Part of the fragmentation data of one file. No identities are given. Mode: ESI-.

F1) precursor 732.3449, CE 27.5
61.9883 999

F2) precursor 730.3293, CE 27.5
61.9883 999

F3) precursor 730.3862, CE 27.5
61.9883 999

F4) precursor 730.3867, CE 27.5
61.9883 999

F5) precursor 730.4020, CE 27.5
61.9883 999

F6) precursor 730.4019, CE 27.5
61.9883 999

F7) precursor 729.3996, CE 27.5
61.9883 999
78.9588 250
197.1178 864
255.2321 388
277.2163 273
296.8168 197
305.2341 208
364.1732 203
431.8681 183
729.4099 211

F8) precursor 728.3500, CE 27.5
61.9883 999

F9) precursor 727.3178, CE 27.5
59.0137 29
60.9931 184
61.9883 269
88.9881 999
89.0246 70
209.1184 27
211.1336 36

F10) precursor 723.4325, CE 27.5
59.0138 39
71.0138 32
83.0503 44
163.1129 35
209.1182 999
210.1217 70
227.1288 111
253.0929 97
277.2171 748
278.2206 75

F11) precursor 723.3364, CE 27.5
59.0138 49
61.9883 999
137.0241 43
165.0190 41
171.1023 32
201.1132 73
209.1181 116
223.1342 135
289.0712 31
643.3328 55

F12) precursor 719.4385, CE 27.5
59.0138 59
61.9883 47
195.1390 97
205.1233 102
223.1338 999
224.1372 46
253.0927 91
277.2171 776
278.2203 59
459.2238 89

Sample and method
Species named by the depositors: Tamarindus indica
Acquired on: Q Exactive
Title: Reference metabolome of Tamarindus indica, several tissues, redundant spectra removed
